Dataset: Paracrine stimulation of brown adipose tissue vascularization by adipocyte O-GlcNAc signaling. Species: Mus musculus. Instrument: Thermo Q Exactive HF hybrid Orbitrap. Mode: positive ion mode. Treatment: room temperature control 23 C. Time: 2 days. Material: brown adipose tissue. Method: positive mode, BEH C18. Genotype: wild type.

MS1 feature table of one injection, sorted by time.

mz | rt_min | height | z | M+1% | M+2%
239.1278 | 6.83 | 2.6e6 | 1 | 14 | -
143.9591 | 6.83 | 1.8e6 | - | - | -
134.9588 | 6.83 | 1.1e6 | - | - | -
284.1854 | 6.83 | 4.1e5 | 1 | 13 | -
229.1200 | 6.83 | 3.1e5 | - | - | -
171.1169 | 6.83 | 3.1e5 | - | - | -
257.2223 | 6.85 | 3.2e5 | - | - | -
87.0805 | 6.86 | 2.5e6 | - | - | -
141.9587 | 6.87 | 3.6e6 | - | - | -
202.2167 | 6.87 | 6.1e5 | 1 | 13 | -
118.0863 | 6.88 | 2.6e6 | - | - | -
134.9966 | 6.89 | 8.7e5 | - | - | -
125.9864 | 6.89 | 5.1e5 | - | - | -
262.2376 | 6.90 | 2.9e5 | - | - | -
228.1959 | 6.92 | 7.5e5 | 1 | 13 | -
248.1646 | 6.92 | 6.1e5 | 1 | 17 | -
250.1777 | 6.92 | 3.5e5 | - | - | -
270.1463 | 6.92 | 3.2e5 | - | - | -
149.0234 | 6.94 | 3.2e6 | 1 | 8 | -
177.0547 | 6.94 | 2.6e6 | 1 | 10 | -
245.0783 | 6.94 | 2.3e6 | 1 | 14 | -
223.0965 | 6.94 | 1.5e6 | 1 | 12 | -
347.2213 | 6.95 | 2.8e5 | - | - | -
73.0649 | 6.96 | 3.7e6 | - | - | -
232.1907 | 6.96 | 3.2e6 | 1 | 12 | -
150.1126 | 6.96 | 1.7e6 | - | - | -
254.1725 | 6.96 | 1.4e6 | 1 | 12 | -
184.1697 | 6.96 | 4.9e5 | - | - | -
132.9584 | 6.97 | 2.8e6 | - | - | -
161.0123 | 6.98 | 1.5e6 | - | - | -
143.9591 | 6.99 | 1.8e6 | - | - | -
199.1329 | 6.99 | 3.7e5 | - | - | -
141.9587 | 7.00 | 3.8e6 | - | - | -
181.1224 | 7.00 | 5.3e5 | - | - | -
99.0418 | 7.01 | 2.8e5 | - | - | -
244.2270 | 7.02 | 6.6e5 | 1 | 13 | -
230.2114 | 7.02 | 5.0e5 | 1 | 13 | -
229.1410 | 7.03 | 2.6e6 | - | - | -
241.1199 | 7.03 | 5.2e5 | - | - | -
183.1170 | 7.03 | 4.2e5 | 1 | 18 | -
116.9860 | 7.04 | 4.1e6 | - | - | -
141.9587 | 7.04 | 3.7e6 | - | - | -
134.9965 | 7.04 | 8.9e5 | - | - | -
132.9584 | 7.05 | 2.4e6 | - | - | -
73.0649 | 7.06 | 3.5e6 | - | - | -
307.0963 | 7.06 | 5.6e5 | 1 | 22 | -
143.9591 | 7.07 | 1.9e6 | - | - | -
115.0367 | 7.07 | 4.2e5 | - | - | -
150.1126 | 7.09 | 1.8e6 | - | - | -
149.9721 | 7.09 | 4.3e5 | - | - | -
120.9794 | 7.09 | 2.9e5 | - | - | -
180.1360 | 7.10 | 1.1e6 | 1 | 10 | -
245.1147 | 7.12 | 3.6e6 | 1 | 13 | -
240.1595 | 7.12 | 2.3e6 | 1 | 12 | -
307.0851 | 7.12 | 5.8e5 | - | - | -
107.0492 | 7.12 | 5.7e5 | - | - | -
387.1800 | 7.12 | 4.0e5 | - | - | -
225.1486 | 7.12 | 3.7e5 | - | - | -
318.2788 | 7.12 | 3.7e5 | 1 | 23 | -
247.1303 | 7.12 | 3.0e5 | - | - | -
229.1410 | 7.13 | 2.9e6 | - | - | -
226.1802 | 7.14 | 4.7e6 | 1 | 15 | -
141.9587 | 7.14 | 3.9e6 | - | - | -
73.0649 | 7.14 | 3.6e6 | - | - | -
87.0805 | 7.14 | 2.4e6 | - | - | -
266.1725 | 7.14 | 2.4e6 | 1 | 14 | -
127.0347 | 7.14 | 6.0e5 | - | - | -
161.0122 | 7.15 | 1.6e6 | - | - | -
268.1542 | 7.15 | 4.2e5 | - | - | -
140.0684 | 7.15 | 4.1e5 | - | - | -
332.2208 | 7.16 | 1.4e6 | 1 | 18 | -
235.1304 | 7.18 | 6.3e5 | - | - | -
195.1381 | 7.18 | 6.2e5 | - | - | -
195.1017 | 7.18 | 6.1e5 | - | - | -
255.1591 | 7.18 | 4.6e5 | - | - | -
149.1326 | 7.18 | 2.9e5 | - | - | -
213.1487 | 7.18 | 2.8e5 | - | - | -
73.0649 | 7.19 | 3.9e6 | - | - | -
143.9591 | 7.19 | 2.1e6 | - | - | -
382.1541 | 7.19 | 9.4e5 | 1 | 16 | -
282.2038 | 7.20 | 4.0e6 | 1 | 16 | -
250.1777 | 7.20 | 2.8e6 | 1 | 13 | -
193.1589 | 7.20 | 4.9e5 | - | - | -
211.1694 | 7.20 | 4.3e5 | 1 | 16 | -
273.2535 | 7.20 | 3.7e5 | 1 | 18 | -
179.1068 | 7.21 | 1.3e6 | 1 | 12 | -
275.0889 | 7.21 | 6.2e5 | 1 | 16 | -
253.1070 | 7.22 | 1.1e6 | 1 | 16 | -
235.0965 | 7.22 | 5.5e5 | - | - | -
141.9587 | 7.23 | 4.1e6 | - | - | -
103.0754 | 7.23 | 2.2e6 | 1 | 6 | -
199.1307 | 7.23 | 1.7e6 | 1 | 10 | -
89.0598 | 7.23 | 6.6e5 | - | - | -
141.0888 | 7.23 | 4.5e5 | - | - | -
509.3531 | 7.24 | 7.6e5 | 1 | 30 | -
279.0932 | 7.25 | 1.0e6 | 1 | 20 | -
174.1279 | 7.25 | 4.8e5 | - | - | -
203.1068 | 7.25 | 3.7e5 | - | - | -
504.3215 | 7.26 | 3.3e5 | 1 | 34 | -
229.1410 | 7.27 | 2.8e6 | - | - | -
210.1489 | 7.27 | 2.2e6 | 1 | 12 | -
232.1307 | 7.27 | 8.6e5 | 1 | 14 | -
193.1225 | 7.27 | 6.7e5 | - | - | -
274.1833 | 7.27 | 3.4e5 | - | - | -
334.2365 | 7.28 | 7.6e5 | 1 | 19 | -
225.1486 | 7.29 | 1.5e6 | 1 | 13 | -
247.1304 | 7.29 | 3.6e5 | - | - | -
376.2592 | 7.31 | 6.9e5 | 1 | 20 | -
393.2858 | 7.31 | 6.5e5 | 1 | 21 | -
398.2412 | 7.31 | 4.2e5 | - | - | -
134.9966 | 7.32 | 8.6e5 | - | - | -
116.9860 | 7.33 | 4.3e6 | - | - | -
135.0804 | 7.33 | 3.9e6 | - | - | -
132.9584 | 7.33 | 2.0e6 | - | - | -
225.1963 | 7.33 | 1.5e6 | 1 | 16 | -
121.0649 | 7.34 | 2.9e6 | 1 | 15 | -
91.0391 | 7.34 | 1.8e6 | - | - | -
425.1361 | 7.35 | 2.9e6 | 1 | 24 | 7
213.0674 | 7.35 | 1.8e6 | 2 | 25 | -
472.1182 | 7.35 | 1.4e6 | 1 | 22 | -
487.1053 | 7.35 | 1.3e6 | 1 | 27 | 69
489.2276 | 7.35 | 1.2e6 | 1 | 31 | -
471.1329 | 7.35 | 8.5e5 | 1 | 18 | -
240.1959 | 7.35 | 7.5e5 | - | - | -
91.0543 | 7.35 | 6.8e5 | - | - | -
455.1553 | 7.35 | 5.1e5 | - | - | -
462.2490 | 7.35 | 4.9e5 | 1 | 25 | -
416.1373 | 7.35 | 4.3e5 | - | - | -
295.2267 | 7.35 | 4.1e5 | - | - | -
221.0536 | 7.35 | 3.7e5 | - | - | -
233.5805 | 7.35 | 2.9e5 | - | - | -
242.5859 | 7.35 | 2.7e5 | - | - | -
222.0727 | 7.36 | 4.3e6 | 2 | 25 | -
795.3349 | 7.36 | 3.6e6 | 1 | 50 | 13
406.1536 | 7.36 | 2.6e6 | 2 | 46 | -
231.0779 | 7.36 | 2.3e6 | 2 | 22 | -
136.0840 | 7.36 | 2.1e6 | - | - | -
369.1696 | 7.36 | 1.4e6 | 1 | 24 | -
281.1019 | 7.36 | 1.1e6 | 1 | 18 | -
415.1398 | 7.36 | 1.1e6 | 2 | 51 | -
414.1396 | 7.36 | 9.4e5 | 2 | 57 | -
251.0935 | 7.36 | 8.3e5 | 2 | 29 | -
96.7935 | 7.36 | 7.3e5 | - | - | -
811.3091 | 7.36 | 6.1e5 | 1 | 43 | -
222.0538 | 7.36 | 6.0e5 | 2 | 35 | -
96.7945 | 7.36 | 5.4e5 | - | - | -
147.0653 | 7.36 | 5.4e5 | - | - | -
398.1649 | 7.36 | 5.2e5 | 2 | 52 | -
93.0700 | 7.36 | 5.2e5 | - | - | -
476.2646 | 7.36 | 4.8e5 | 1 | 43 | -
165.0759 | 7.36 | 4.7e5 | - | - | -
285.1332 | 7.36 | 4.7e5 | - | - | -
205.0786 | 7.36 | 4.7e5 | - | - | -
229.0804 | 7.36 | 4.5e5 | 2 | 24 | -
413.6413 | 7.36 | 4.4e5 | - | - | -
238.0857 | 7.36 | 4.4e5 | - | - | -
231.0590 | 7.36 | 3.9e5 | - | - | -
486.1086 | 7.36 | 3.8e5 | - | - | -
101.0502 | 7.36 | 3.6e5 | - | - | -
491.1016 | 7.36 | 3.5e5 | - | - | -
393.1882 | 7.36 | 3.4e5 | - | - | -
323.0422 | 7.36 | 3.2e5 | - | - | -
430.2223 | 7.36 | 3.1e5 | - | - | -
242.2115 | 7.37 | 3.3e6 | 1 | 14 | -
172.1698 | 7.37 | 4.1e5 | - | - | -
229.1411 | 7.38 | 3.2e6 | - | - | -
143.9591 | 7.38 | 2.3e6 | - | - | -
132.9584 | 7.38 | 1.8e6 | - | - | -
158.1541 | 7.38 | 1.8e6 | 1 | 9 | -
264.1934 | 7.38 | 4.9e5 | 1 | 19 | -
74.0601 | 7.38 | 3.1e5 | - | - | -
125.9864 | 7.39 | 9.7e5 | - | - | -
245.1747 | 7.39 | 3.5e5 | - | - | -
253.1410 | 7.40 | 4.1e5 | - | - | -
213.1487 | 7.40 | 3.4e5 | - | - | -
231.1591 | 7.40 | 3.1e5 | - | - | -
116.9860 | 7.41 | 4.0e6 | - | - | -
183.0806 | 7.42 | 6.4e5 | 1 | 13 | -
391.2089 | 7.43 | 3.0e5 | - | - | -
125.9864 | 7.44 | 8.5e5 | - | - | -
195.1382 | 7.44 | 3.6e5 | - | - | -
353.2296 | 7.44 | 3.6e5 | 1 | 21 | -
295.2266 | 7.44 | 3.6e5 | - | - | -
348.2742 | 7.44 | 2.8e5 | - | - | -
223.0638 | 7.45 | 3.1e6 | 1 | 7 | -
263.0561 | 7.45 | 1.0e6 | - | - | -
224.0634 | 7.45 | 5.0e5 | - | - | -
206.1541 | 7.45 | 3.4e5 | - | - | -
327.0079 | 7.47 | 4.0e5 | - | - | -
329.0049 | 7.48 | 3.9e5 | - | - | -
227.1643 | 7.48 | 2.9e5 | - | - | -
116.9860 | 7.49 | 4.5e6 | - | - | -
118.0863 | 7.49 | 2.4e6 | - | - | -
130.9877 | 7.49 | 1.0e6 | - | - | -
140.0684 | 7.49 | 4.1e5 | - | - | -
194.1178 | 7.49 | 3.2e5 | - | - | -
143.9591 | 7.51 | 2.3e6 | - | - | -
163.1119 | 7.51 | 3.5e5 | - | - | -
225.0605 | 7.51 | 3.2e5 | - | - | -
217.1225 | 7.53 | 4.3e5 | - | - | -
163.0392 | 7.54 | 4.8e6 | 1 | 11 | -
140.9618 | 7.54 | 2.0e6 | 1 | 5 | 3
101.0085 | 7.54 | 1.2e6 | - | - | -
73.0649 | 7.55 | 4.0e6 | - | - | -
259.0942 | 7.55 | 2.9e6 | 1 | 12 | -
143.9592 | 7.55 | 2.6e6 | - | - | -
237.1123 | 7.55 | 2.5e6 | 1 | 17 | -
149.0236 | 7.55 | 2.1e6 | 1 | 8 | -
205.0863 | 7.55 | 3.7e5 | - | - | -
223.1695 | 7.55 | 2.8e5 | - | - | -
229.1411 | 7.56 | 3.9e6 | - | - | -
275.2726 | 7.56 | 7.1e5 | - | - | -
296.2559 | 7.56 | 4.9e5 | - | - | -
276.1990 | 7.56 | 4.7e5 | - | - | -
275.2684 | 7.56 | 3.2e5 | - | - | -
277.0716 | 7.56 | 2.9e5 | - | - | -
116.9861 | 7.57 | 4.9e6 | - | - | -
97.9689 | 7.57 | 9.2e5 | - | - | -
211.1307 | 7.57 | 4.7e5 | - | - | -
153.1276 | 7.57 | 4.6e5 | - | - | -
209.1539 | 7.57 | 4.0e5 | - | - | -
171.1382 | 7.57 | 3.0e5 | - | - | -
87.0805 | 7.58 | 2.5e6 | - | - | -
161.0123 | 7.58 | 1.9e6 | 1 | 5 | -
91.0391 | 7.58 | 1.8e6 | - | - | -
102.9704 | 7.58 | 3.9e5 | - | - | -
322.2489 | 7.58 | 2.8e5 | - | - | -
387.1803 | 7.59 | 8.2e5 | 1 | 28 | -
409.1622 | 7.59 | 6.6e5 | 1 | 24 | -
362.3264 | 7.59 | 4.9e5 | - | - | -
272.2585 | 7.60 | 2.9e6 | 1 | 17 | -
333.1671 | 7.60 | 2.9e6 | 1 | 19 | -
300.1990 | 7.60 | 7.8e5 | 1 | 21 | -
237.0793 | 7.60 | 4.3e5 | - | - | -
129.0304 | 7.60 | 3.5e5 | - | - | -
244.2636 | 7.60 | 3.3e5 | - | - | -
356.2430 | 7.60 | 2.8e5 | - | - | -
116.9860 | 7.61 | 4.4e6 | - | - | -
250.1186 | 7.61 | 1.9e6 | 1 | 14 | -
242.2115 | 7.61 | 3.7e5 | - | - | -
227.2007 | 7.62 | 1.7e6 | 1 | 16 | -
253.1409 | 7.62 | 1.1e6 | 1 | 11 | -
231.1591 | 7.62 | 1.1e6 | 1 | 12 | -
249.1825 | 7.62 | 7.5e5 | 1 | 16 | -
245.1747 | 7.63 | 4.7e5 | 1 | 16 | -
102.9703 | 7.63 | 4.3e5 | - | - | -
214.2530 | 7.63 | 3.8e5 | - | - | -
213.1486 | 7.64 | 6.6e5 | 1 | 12 | -
143.9591 | 7.65 | 2.3e6 | - | - | -
150.1126 | 7.65 | 2.1e6 | - | - | -
290.2688 | 7.66 | 3.0e6 | 1 | 17 | -
415.2114 | 7.67 | 3.4e6 | 1 | 27 | -
437.1934 | 7.67 | 2.1e6 | 1 | 24 | -
432.2379 | 7.67 | 1.4e6 | 1 | 26 | -
460.2694 | 7.67 | 8.0e5 | 1 | 29 | -
149.0962 | 7.67 | 5.2e5 | - | - | -
143.9591 | 7.68 | 2.5e6 | - | - | -
134.9966 | 7.69 | 9.1e5 | - | - | -
277.1797 | 7.69 | 5.4e5 | - | - | -
201.2408 | 7.69 | 4.9e5 | - | - | -
102.9703 | 7.69 | 4.4e5 | - | - | -
161.0962 | 7.69 | 3.5e5 | - | - | -
116.9860 | 7.70 | 4.5e6 | - | - | -
127.9795 | 7.70 | 9.7e5 | - | - | -
141.0911 | 7.70 | 3.6e5 | - | - | -
317.1720 | 7.70 | 3.2e5 | - | - | -
249.1096 | 7.70 | 3.2e5 | - | - | -
295.1902 | 7.72 | 3.4e5 | - | - | -
229.1410 | 7.74 | 3.4e6 | - | - | -
143.9591 | 7.74 | 2.5e6 | - | - | -
140.9618 | 7.74 | 2.0e6 | - | - | -
224.1645 | 7.74 | 9.6e5 | 1 | 14 | -
161.0598 | 7.74 | 3.4e5 | - | - | -
246.1464 | 7.74 | 3.4e5 | - | - | -
73.0648 | 7.75 | 3.9e6 | - | - | -
167.0704 | 7.75 | 2.1e6 | 1 | 10 | -
254.2113 | 7.75 | 1.0e6 | 1 | 14 | -
276.1930 | 7.75 | 6.5e5 | - | - | -
217.0835 | 7.75 | 4.1e5 | - | - | -
194.1177 | 7.75 | 3.3e5 | - | - | -
141.9587 | 7.76 | 4.9e6 | - | - | -
258.2064 | 7.76 | 5.1e5 | 1 | 16 | -
118.0863 | 7.77 | 2.3e6 | - | - | -
91.0390 | 7.77 | 1.7e6 | - | - | -
143.9591 | 7.78 | 2.6e6 | - | - | -
259.1302 | 7.78 | 5.6e5 | 1 | 15 | -
254.1750 | 7.78 | 5.4e5 | 1 | 15 | -
107.0492 | 7.78 | 5.1e5 | - | - | -
181.1224 | 7.78 | 3.0e5 | - | - | -
149.0598 | 7.79 | 6.8e5 | - | - | -
337.1043 | 7.79 | 6.2e5 | - | - | -
265.1796 | 7.80 | 4.1e6 | 1 | 18 | -
229.1410 | 7.80 | 3.8e6 | - | - | -
140.9618 | 7.80 | 2.2e6 | - | - | -
287.1615 | 7.80 | 1.6e6 | 1 | 14 | -
134.9965 | 7.80 | 9.3e5 | - | - | -
172.1697 | 7.80 | 6.2e5 | - | - | -
140.0683 | 7.80 | 4.4e5 | - | - | -
280.1880 | 7.80 | 3.7e5 | 1 | 22 | -
280.2244 | 7.80 | 3.2e5 | - | - | -
150.1126 | 7.81 | 2.3e6 | - | - | -
184.1698 | 7.81 | 5.3e5 | - | - | -
115.0367 | 7.81 | 4.7e5 | - | - | -
172.0945 | 7.81 | 3.6e5 | - | - | -
231.1591 | 7.82 | 7.5e5 | 1 | 13 | -
253.1798 | 7.82 | 3.7e5 | - | - | -
129.0910 | 7.83 | 5.7e5 | - | - | -
221.1173 | 7.83 | 3.5e5 | - | - | -
237.1849 | 7.83 | 3.2e5 | - | - | -
118.0863 | 7.84 | 2.0e6 | - | - | -
239.1617 | 7.85 | 9.4e5 | 1 | 12 | -
167.1044 | 7.85 | 9.1e5 | - | - | -
97.0649 | 7.85 | 6.4e5 | - | - | -
389.2684 | 7.85 | 3.9e5 | - | - | -
73.0649 | 7.86 | 4.7e6 | - | - | -
129.0911 | 7.86 | 4.1e6 | 1 | 7 | -
229.1410 | 7.86 | 3.6e6 | - | - | -
143.9591 | 7.86 | 2.6e6 | - | - | -
113.0962 | 7.86 | 2.1e6 | - | - | -
225.1461 | 7.86 | 9.7e5 | - | - | -
111.0805 | 7.86 | 7.9e5 | - | - | -
273.1090 | 7.86 | 6.1e5 | - | - | -
95.0856 | 7.86 | 5.6e5 | - | - | -
115.0755 | 7.86 | 3.9e5 | - | - | -
177.0547 | 7.86 | 3.9e5 | - | - | -
251.1277 | 7.87 | 8.5e5 | - | - | -
199.1694 | 7.87 | 4.9e5 | - | - | -
111.1169 | 7.87 | 4.5e5 | - | - | -
391.2841 | 7.87 | 3.3e5 | 1 | 29 | -
846.4412 | 7.89 | 4.2e6 | 1 | 54 | 16
851.3966 | 7.89 | 3.7e6 | 1 | 46 | 12
281.1382 | 7.89 | 3.1e6 | 1 | 17 | -
135.0805 | 7.89 | 2.5e6 | 1 | 12 | -
453.1674 | 7.89 | 2.4e6 | 1 | 27 | 8
434.1848 | 7.89 | 2.0e6 | 2 | 58 | -
245.0934 | 7.89 | 1.8e6 | 2 | 25 | -
227.0829 | 7.89 | 1.6e6 | 2 | 29 | -
236.0692 | 7.89 | 1.2e6 | 2 | 28 | -
265.1089 | 7.89 | 1.0e6 | 2 | 37 | -
235.0691 | 7.89 | 9.2e5 | 2 | 27 | -
515.1364 | 7.89 | 7.8e5 | 1 | 22 | 77
243.0959 | 7.89 | 7.5e5 | 2 | 20 | -
443.1713 | 7.89 | 7.2e5 | 2 | 50 | -
499.1644 | 7.89 | 7.0e5 | 1 | 26 | -
397.2007 | 7.89 | 6.8e5 | - | - | -
91.0543 | 7.89 | 6.7e5 | - | - | -
500.1496 | 7.89 | 6.6e5 | 1 | 29 | -
531.2746 | 7.89 | 6.5e5 | - | - | -
103.8013 | 7.89 | 6.3e5 | - | - | -
490.2801 | 7.89 | 6.2e5 | 1 | 30 | -
504.2960 | 7.89 | 6.0e5 | 1 | 27 | -
442.1708 | 7.89 | 5.8e5 | 2 | 62 | -
107.0856 | 7.89 | 5.7e5 | - | - | -
295.1174 | 7.89 | 5.1e5 | - | - | -
234.5706 | 7.89 | 5.0e5 | - | - | -
219.0941 | 7.89 | 4.8e5 | 2 | 34 | -
237.0671 | 7.89 | 4.7e5 | 2 | 35 | -
245.0745 | 7.89 | 4.7e5 | - | - | -
867.3708 | 7.89 | 4.7e5 | 1 | 58 | -
247.5961 | 7.89 | 4.6e5 | 2 | 30 | -
103.8024 | 7.89 | 4.5e5 | - | - | -
426.1960 | 7.89 | 3.9e5 | - | - | -
228.0994 | 7.89 | 3.5e5 | - | - | -
108.0579 | 7.89 | 3.5e5 | - | - | -
252.1013 | 7.89 | 3.2e5 | - | - | -
299.1486 | 7.89 | 3.1e5 | - | - | -
105.0700 | 7.89 | 2.9e5 | - | - | -
225.1486 | 7.90 | 2.1e6 | 1 | 13 | -
91.0391 | 7.90 | 1.8e6 | - | - | -
194.1518 | 7.90 | 1.4e6 | 1 | 10 | -
184.1698 | 7.90 | 1.2e6 | 1 | 17 | -
155.0704 | 7.90 | 8.4e5 | - | - | -
220.1697 | 7.90 | 3.6e5 | - | - | -
302.2147 | 7.91 | 7.9e5 | 1 | 19 | -
247.1304 | 7.91 | 6.7e5 | - | - | -
272.2219 | 7.91 | 3.9e5 | - | - | -
319.2266 | 7.91 | 2.8e5 | - | - | -
185.1538 | 7.93 | 4.9e5 | - | - | -
253.1410 | 7.93 | 3.3e5 | - | - | -
219.1745 | 7.94 | 1.2e6 | 1 | 19 | -
293.1747 | 7.95 | 1.3e6 | 1 | 19 | -
315.1565 | 7.95 | 5.0e5 | - | - | -
330.2637 | 7.95 | 4.2e5 | 1 | 15 | -
116.9860 | 7.96 | 4.6e6 | - | - | -
333.2634 | 7.96 | 1.2e6 | 1 | 19 | -
355.2453 | 7.96 | 9.8e5 | 1 | 17 | -
297.2422 | 7.96 | 6.1e5 | - | - | -
279.2317 | 7.96 | 5.0e5 | - | - | -
256.2271 | 7.97 | 6.8e5 | 1 | 16 | -
296.2193 | 7.99 | 4.1e6 | 1 | 17 | -
242.2114 | 7.99 | 5.4e5 | - | - | -
197.1538 | 7.99 | 4.8e5 | - | - | -
325.2006 | 7.99 | 4.7e5 | - | - | -
211.1693 | 7.99 | 4.3e5 | - | - | -
319.2952 | 7.99 | 3.2e5 | - | - | -
193.1589 | 7.99 | 3.1e5 | - | - | -
293.1138 | 8.00 | 2.8e5 | - | - | -
399.1224 | 8.01 | 4.7e5 | 1 | 28 | -
229.1410 | 8.02 | 3.7e6 | - | - | -
245.1747 | 8.02 | 1.8e6 | 1 | 15 | -
